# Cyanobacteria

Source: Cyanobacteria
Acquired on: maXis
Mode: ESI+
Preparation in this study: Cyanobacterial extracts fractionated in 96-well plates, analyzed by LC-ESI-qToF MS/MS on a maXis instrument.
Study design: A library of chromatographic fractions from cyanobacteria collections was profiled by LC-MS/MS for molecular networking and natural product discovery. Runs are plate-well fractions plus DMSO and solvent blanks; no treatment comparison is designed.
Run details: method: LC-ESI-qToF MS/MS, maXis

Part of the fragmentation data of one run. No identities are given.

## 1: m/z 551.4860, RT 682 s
108.080: 27;
130.000: 33;
130.162: 35;
171.061: 33;
209.040: 28;
221.110: 26;
226.262: 38;
226.950: 31;
229.075: 31;
254.285: 35;
270.322: 28;
270.980: 29;
282.321: 35;
378.131: 26;
419.318: 26;
421.223: 29;
464.525: 30;
481.258: 100;
482.271: 28;
483.276: 30;
488.806: 28;
492.547: 71;
493.551: 35;
503.263: 29;
504.248: 28;
528.984: 30;
548.347: 28;
548.400: 28

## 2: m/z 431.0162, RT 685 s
129.982: 8;
149.026: 7;
150.131: 7;
158.963: 26;
184.893: 7;
188.130: 6;
210.091: 6;
226.951: 100;
227.956: 6;
259.199: 6;
269.133: 6;
272.992: 6;
292.943: 6;
293.176: 7;
294.942: 27;
311.291: 15;
312.298: 7;
320.861: 7;
330.235: 6;
362.928: 6;
371.172: 6;
403.276: 6;
428.293: 6;
428.372: 8;
429.104: 6;
429.226: 6;
429.265: 14;
429.321: 36

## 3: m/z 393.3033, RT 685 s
118.112: 31;
130.155: 38;
150.016: 27;
158.962: 45;
164.002: 31;
165.092: 27;
172.118: 34;
173.076: 35;
174.130: 39;
226.956: 33;
231.188: 43;
241.289: 46;
256.960: 34;
291.190: 27;
316.167: 27;
346.314: 33;
352.122: 32;
357.162: 31;
364.236: 27;
391.190: 61;
391.322: 31;
393.302: 100

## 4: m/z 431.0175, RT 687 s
149.022: 19;
151.120: 5;
158.961: 15;
163.109: 6;
184.888: 6;
212.100: 5;
226.738: 6;
226.951: 100;
227.957: 7;
240.140: 8;
252.869: 5;
278.138: 6;
293.135: 5;
293.182: 6;
294.935: 14;
308.200: 10;
311.294: 15;
312.301: 5;
316.237: 6;
317.123: 5;
320.865: 5;
361.257: 6;
362.919: 5;
363.211: 6;
363.932: 6;
365.193: 6;
387.983: 8;
429.311: 11

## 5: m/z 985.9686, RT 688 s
141.144: 24;
158.961: 47;
195.120: 33;
197.976: 25;
203.959: 37;
211.200: 35;
226.952: 100;
306.916: 28;
376.264: 25;
401.283: 27;
469.076: 25;
498.914: 25;
510.904: 24;
515.900: 26;
562.215: 26;
582.940: 26;
592.811: 32;
635.818: 26;
683.932: 33;
702.920: 29;
708.508: 40;
729.492: 34;
749.434: 25;
815.593: 29;
847.046: 25;
913.875: 27;
931.700: 30;
983.188: 25

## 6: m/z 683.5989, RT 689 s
158.053: 38;
158.963: 36;
195.161: 34;
200.949: 34;
226.949: 100;
229.020: 34;
253.071: 46;
253.138: 36;
256.957: 36;
341.022: 33;
348.171: 37;
360.043: 57;
378.897: 35;
395.995: 34;
399.126: 39;
447.909: 44;
458.134: 38;
464.880: 34;
472.361: 34;
516.912: 34;
521.587: 36;
570.797: 37;
613.329: 74;
614.141: 37;
640.311: 37;
640.633: 34;
681.437: 69;
681.992: 34

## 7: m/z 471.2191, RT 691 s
116.049: 61;
128.143: 27;
150.129: 22;
156.135: 21;
165.015: 20;
172.117: 42;
173.117: 42;
173.151: 24;
215.060: 21;
253.071: 28;
265.964: 45;
284.021: 23;
286.033: 27;
288.051: 30;
318.892: 22;
337.135: 26;
373.201: 21;
395.223: 21;
397.167: 27;
402.795: 23;
403.250: 20;
405.254: 21;
415.322: 33;
427.288: 20;
441.269: 23;
468.494: 21;
469.327: 100;
469.378: 22

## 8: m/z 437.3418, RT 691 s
119.104: 70;
133.101: 43;
184.893: 57;
198.993: 61;
243.251: 69;
243.950: 62;
257.302: 48;
300.965: 89;
320.862: 73;
322.155: 52;
360.326: 46;
369.180: 50;
371.159: 100;
376.217: 52;
434.208: 54;
434.375: 42;
435.225: 40

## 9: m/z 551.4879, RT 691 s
226.951: 87;
240.275: 58;
254.278: 97;
268.297: 45;
270.315: 57;
287.152: 54;
296.326: 48;
298.344: 47;
303.152: 61;
305.158: 52;
309.196: 48;
313.181: 48;
347.098: 48;
426.216: 45;
464.526: 51;
466.214: 53;
481.263: 100;
482.265: 96;
486.037: 49;
492.548: 86;
497.545: 45;
503.242: 52;
510.247: 46;
519.847: 51;
520.301: 61;
520.590: 58;
548.344: 66;
549.366: 84

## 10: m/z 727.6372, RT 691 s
113.932: 38;
122.091: 35;
129.986: 32;
158.961: 53;
188.154: 31;
189.091: 41;
226.951: 100;
256.965: 45;
270.975: 33;
282.956: 31;
288.948: 33;
294.928: 31;
313.201: 37;
317.923: 31;
329.236: 48;
338.965: 32;
349.166: 31;
362.922: 32;
405.122: 35;
576.520: 35;
659.463: 40;
664.377: 33;
685.426: 41;
686.445: 44;
687.441: 38;
699.494: 31;
724.339: 34;
724.939: 33

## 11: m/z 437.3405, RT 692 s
119.069: 53;
149.018: 44;
155.177: 41;
168.101: 47;
175.039: 39;
197.970: 39;
214.217: 39;
216.100: 47;
216.923: 87;
232.065: 57;
241.118: 40;
295.342: 64;
299.990: 53;
301.173: 48;
305.171: 54;
305.359: 48;
320.862: 40;
369.145: 49;
371.167: 100;
373.355: 40;
400.187: 69;
418.995: 42;
435.212: 82;
435.329: 41

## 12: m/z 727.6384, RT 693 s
135.003: 47;
151.129: 39;
158.962: 69;
159.118: 43;
209.111: 33;
226.951: 89;
253.952: 34;
323.220: 87;
416.316: 40;
430.917: 47;
447.898: 52;
451.510: 40;
453.957: 40;
464.905: 34;
473.325: 34;
488.928: 34;
592.822: 43;
627.834: 37;
657.354: 56;
657.394: 44;
685.432: 100;
686.430: 37;
687.432: 54;
698.489: 37;
724.023: 36;
724.596: 43;
725.185: 44;
725.495: 44

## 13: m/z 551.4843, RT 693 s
132.996: 68;
177.114: 59;
200.963: 63;
239.021: 63;
254.286: 58;
265.957: 72;
278.283: 51;
281.262: 45;
282.316: 45;
283.254: 49;
298.348: 100;
348.827: 47;
413.260: 53;
464.520: 75;
465.248: 50;
481.263: 93;
482.265: 72;
483.330: 73;
486.287: 61;
492.547: 59;
493.568: 50;
503.243: 49;
507.222: 57;
508.535: 63;
510.247: 59;
520.576: 47;
534.580: 55;
548.591: 47

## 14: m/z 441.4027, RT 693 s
150.128: 18;
155.175: 18;
174.116: 20;
184.069: 16;
186.096: 17;
204.192: 14;
221.039: 20;
223.998: 20;
241.087: 20;
285.133: 19;
303.939: 19;
307.076: 17;
309.109: 17;
315.160: 17;
317.081: 16;
331.164: 20;
371.159: 36;
379.246: 20;
393.395: 18;
399.196: 15;
399.241: 15;
404.286: 16;
423.222: 17;
438.240: 32;
438.499: 100;
439.249: 36;
439.467: 21;
439.507: 53

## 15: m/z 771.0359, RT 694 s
148.085: 17;
158.962: 33;
189.083: 13;
195.829: 14;
226.951: 100;
229.129: 14;
324.904: 18;
337.129: 14;
339.097: 14;
362.926: 64;
407.288: 15;
429.298: 16;
430.913: 61;
464.888: 13;
498.906: 44;
507.277: 14;
514.446: 16;
534.292: 18;
539.238: 15;
560.321: 14;
566.894: 23;
567.365: 14;
634.876: 32;
701.402: 23;
702.860: 19;
713.633: 14;
738.493: 15;
741.345: 14

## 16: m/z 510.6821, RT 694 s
158.960: 41;
173.117: 21;
226.957: 23;
240.248: 26;
252.961: 23;
254.282: 33;
270.973: 26;
283.315: 27;
311.246: 24;
324.901: 21;
441.298: 55;
442.300: 32;
443.262: 26;
443.302: 41;
464.284: 26;
469.325: 36;
470.336: 23;
471.109: 100;
473.102: 29;
481.504: 21;
492.546: 46;
507.255: 22;
507.332: 35;
507.522: 24;
507.811: 28;
508.333: 78;
508.579: 52;
508.618: 20

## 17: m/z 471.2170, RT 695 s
116.052: 32;
129.983: 21;
134.999: 23;
150.130: 23;
172.114: 87;
173.118: 62;
198.960: 24;
226.948: 21;
227.953: 44;
253.854: 33;
255.973: 19;
265.959: 53;
268.957: 20;
272.952: 19;
336.939: 24;
338.153: 27;
424.419: 25;
428.284: 20;
431.156: 26;
433.845: 22;
451.828: 21;
463.320: 26;
468.293: 19;
468.465: 21;
469.214: 19;
469.287: 98;
469.324: 100;
469.385: 40

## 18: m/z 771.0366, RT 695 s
108.083: 15;
122.095: 18;
184.888: 12;
192.196: 12;
226.952: 100;
250.137: 13;
265.967: 24;
285.180: 14;
297.996: 17;
355.280: 14;
362.926: 71;
411.318: 14;
430.910: 75;
435.276: 14;
447.912: 13;
448.767: 18;
469.926: 13;
494.567: 14;
498.901: 76;
501.010: 15;
521.279: 14;
566.890: 35;
628.564: 12;
634.875: 55;
700.523: 13;
703.869: 15;
768.832: 13;
769.526: 19

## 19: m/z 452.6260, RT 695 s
107.970: 71;
149.026: 54;
158.963: 54;
177.117: 51;
184.890: 67;
189.982: 81;
226.951: 100;
232.123: 67;
242.923: 55;
293.169: 58;
300.971: 51;
329.136: 59;
337.166: 67;
385.180: 91;
412.991: 52;
413.266: 77;
449.277: 61;
450.189: 62;
450.239: 52;
450.480: 70;
450.755: 91

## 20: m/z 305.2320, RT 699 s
56.941: 55;
91.056: 55;
172.095: 68;
178.143: 69;
213.237: 56;
260.882: 66;
302.127: 54;
303.100: 55;
303.140: 100;
303.173: 72;
305.234: 52

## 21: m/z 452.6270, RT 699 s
189.012: 57;
197.976: 69;
202.181: 60;
216.920: 63;
224.141: 57;
226.255: 100;
228.272: 62;
242.281: 68;
293.168: 57;
315.035: 53;
320.903: 53;
340.164: 51;
371.158: 59;
381.255: 57;
381.300: 71;
383.212: 53;
386.182: 68;
392.960: 57;
449.289: 54;
449.364: 40;
450.551: 56

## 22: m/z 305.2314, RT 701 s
119.089: 47;
129.988: 66;
172.098: 52;
212.241: 47;
264.190: 49;
303.102: 100;
303.138: 55;
303.187: 47

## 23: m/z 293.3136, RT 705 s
50.906: 6;
90.980: 6;
104.057: 6;
140.106: 17;
142.122: 24;
150.028: 6;
158.964: 100;
159.968: 6;
160.133: 89;
161.138: 25;
162.142: 7;
165.906: 7;
173.023: 9;
185.887: 7;
226.952: 65;
227.962: 6;
229.252: 6;
247.009: 8;
273.216: 41;
274.230: 6;
275.129: 6;
277.219: 6;
291.155: 7;
291.195: 5;
291.223: 9

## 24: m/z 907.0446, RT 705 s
137.130: 9;
150.128: 9;
202.116: 8;
204.078: 8;
226.951: 100;
227.958: 11;
243.063: 8;
259.916: 8;
265.966: 8;
294.939: 8;
300.968: 12;
307.089: 8;
311.296: 9;
362.926: 22;
430.918: 14;
447.891: 10;
494.573: 14;
498.976: 8;
504.016: 8;
508.214: 9;
560.264: 8;
634.879: 24;
635.888: 14;
702.858: 13;
710.506: 8;
770.852: 25;
838.828: 13;
903.565: 37

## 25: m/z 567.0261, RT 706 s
151.110: 6;
158.964: 20;
164.959: 6;
226.952: 77;
228.954: 7;
240.273: 12;
268.306: 7;
271.155: 6;
281.139: 7;
282.316: 14;
294.939: 33;
309.197: 7;
311.984: 7;
362.926: 100;
363.930: 17;
391.180: 6;
430.916: 44;
431.917: 8;
464.517: 9;
510.563: 9;
511.319: 7;
523.565: 7;
532.377: 7;
563.376: 8;
563.854: 7;
564.374: 10;
565.338: 9;
565.368: 8

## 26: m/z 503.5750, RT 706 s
127.036: 21;
158.960: 19;
193.033: 29;
226.951: 16;
228.954: 23;
232.981: 22;
285.143: 19;
300.967: 27;
319.241: 19;
322.939: 24;
335.254: 19;
340.220: 22;
369.051: 19;
371.156: 82;
413.484: 25;
437.234: 100;
438.235: 21;
439.146: 20;
445.250: 20;
456.323: 24;
458.271: 21;
470.919: 21;
485.350: 21;
497.440: 26;
501.274: 24;
501.356: 29;
501.528: 24

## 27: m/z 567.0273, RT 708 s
90.979: 7;
158.964: 36;
209.051: 7;
226.252: 7;
226.951: 91;
228.160: 7;
240.272: 9;
254.285: 14;
265.962: 7;
283.336: 9;
294.010: 8;
294.942: 12;
318.250: 9;
362.928: 100;
363.931: 17;
364.940: 10;
430.913: 37;
432.905: 11;
445.397: 9;
464.545: 7;
487.957: 8;
492.556: 11;
511.568: 13;
521.591: 8;
532.335: 8;
563.366: 14;
565.346: 15;
565.383: 11

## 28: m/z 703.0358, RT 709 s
150.124: 8;
158.965: 31;
226.950: 93;
227.957: 8;
228.957: 14;
245.103: 10;
301.144: 7;
315.068: 8;
362.928: 46;
363.929: 7;
422.831: 7;
425.339: 7;
430.269: 9;
430.914: 100;
431.912: 12;
493.662: 9;
498.844: 7;
498.903: 35;
499.908: 12;
500.026: 7;
566.894: 21;
614.561: 7;
634.869: 21;
663.470: 8;
699.590: 7;
700.407: 11;
700.477: 9;
701.391: 16

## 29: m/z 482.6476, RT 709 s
109.101: 11;
139.902: 12;
212.244: 12;
226.253: 17;
254.281: 28;
255.081: 12;
256.262: 19;
258.277: 11;
265.974: 13;
275.114: 13;
281.087: 15;
291.116: 11;
310.346: 13;
349.186: 12;
351.078: 11;
370.077: 14;
371.175: 13;
427.278: 10;
441.296: 40;
442.296: 18;
443.301: 18;
446.280: 15;
446.453: 13;
464.538: 12;
464.834: 12;
465.511: 12;
479.251: 19;
480.513: 100

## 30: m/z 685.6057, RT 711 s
158.966: 11;
166.091: 7;
215.158: 7;
226.953: 23;
243.943: 14;
256.962: 11;
257.102: 7;
265.101: 6;
271.079: 9;
284.811: 7;
325.232: 6;
334.035: 8;
363.932: 7;
371.099: 6;
430.920: 10;
447.905: 6;
552.885: 6;
568.261: 6;
619.785: 7;
620.541: 9;
650.435: 6;
662.420: 6;
672.485: 6;
682.414: 9;
682.564: 7;
682.629: 10;
683.432: 100;
683.524: 8
